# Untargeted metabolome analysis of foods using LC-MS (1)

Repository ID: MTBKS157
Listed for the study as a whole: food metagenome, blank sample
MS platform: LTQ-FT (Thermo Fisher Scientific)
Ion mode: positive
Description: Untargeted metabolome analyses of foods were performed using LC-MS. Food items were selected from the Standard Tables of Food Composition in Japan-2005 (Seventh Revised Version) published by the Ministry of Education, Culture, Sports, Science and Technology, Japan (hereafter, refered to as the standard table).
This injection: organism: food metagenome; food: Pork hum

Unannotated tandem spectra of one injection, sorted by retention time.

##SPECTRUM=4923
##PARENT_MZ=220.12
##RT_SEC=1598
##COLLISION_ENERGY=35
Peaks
72.00 -> 2
89.92 -> 17
115.91 -> 3
173.95 -> 3
184.01 -> 26
202.03 -> 100

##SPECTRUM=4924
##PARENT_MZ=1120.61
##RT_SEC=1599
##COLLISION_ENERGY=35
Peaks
411.24 -> 55
603.94 -> 38
944.64 -> 89
1038.51 -> 53
1053.53 -> 100
1076.23 -> 10
1090.49 -> 12

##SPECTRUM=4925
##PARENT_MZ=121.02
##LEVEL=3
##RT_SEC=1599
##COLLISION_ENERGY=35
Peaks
93.00 -> 20
93.89 -> 100
104.10 -> 26

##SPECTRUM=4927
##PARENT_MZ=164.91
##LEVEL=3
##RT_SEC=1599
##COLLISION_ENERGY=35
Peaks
110.93 -> 3
128.93 -> 28
146.93 -> 100

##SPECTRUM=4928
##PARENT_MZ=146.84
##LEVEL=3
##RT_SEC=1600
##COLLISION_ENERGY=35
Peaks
68.84 -> 100
78.09 -> 11
87.06 -> 28
87.86 -> 27
110.88 -> 18
128.74 -> 5

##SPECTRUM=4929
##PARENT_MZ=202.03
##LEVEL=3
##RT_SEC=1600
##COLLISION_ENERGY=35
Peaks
97.79 -> 5
99.78 -> 2
103.10 -> 2
115.93 -> 17
124.11 -> 2
141.98 -> 14
156.01 -> 5
166.08 -> 6
174.00 -> 18
184.07 -> 100

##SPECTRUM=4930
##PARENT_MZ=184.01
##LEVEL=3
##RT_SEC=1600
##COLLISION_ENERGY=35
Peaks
95.12 -> 2
111.92 -> 5
123.99 -> 14
141.95 -> 100
156.11 -> 16
166.01 -> 51

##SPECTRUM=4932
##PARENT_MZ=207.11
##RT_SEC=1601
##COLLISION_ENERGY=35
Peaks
88.93 -> 45
133.04 -> 51
145.02 -> 29
150.45 -> 30
151.05 -> 100
160.80 -> 8
178.95 -> 47
189.09 -> 59

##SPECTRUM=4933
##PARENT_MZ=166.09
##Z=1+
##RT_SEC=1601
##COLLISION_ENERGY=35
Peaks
120.12 -> 15
120.94 -> 100
149.96 -> 11

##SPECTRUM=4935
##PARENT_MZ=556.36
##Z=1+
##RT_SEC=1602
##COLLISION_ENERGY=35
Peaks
242.79 -> 12
312.30 -> 18
373.20 -> 35
391.07 -> 100
422.45 -> 27
432.57 -> 8
473.95 -> 18
490.13 -> 20
497.16 -> 11
502.03 -> 22
507.37 -> 95
512.38 -> 13
548.62 -> 68
553.69 -> 18

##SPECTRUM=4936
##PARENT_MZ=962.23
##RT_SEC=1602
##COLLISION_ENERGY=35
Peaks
615.24 -> 100
719.33 -> 57
794.38 -> 67
821.56 -> 49
831.28 -> 60
839.50 -> 93
840.44 -> 42
846.46 -> 60
884.50 -> 42
896.41 -> 61
916.20 -> 57
935.55 -> 46
938.47 -> 69
944.57 -> 90

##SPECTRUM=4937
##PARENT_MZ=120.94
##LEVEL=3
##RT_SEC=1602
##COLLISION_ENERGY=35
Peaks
93.30 -> 28
93.96 -> 42
103.90 -> 100
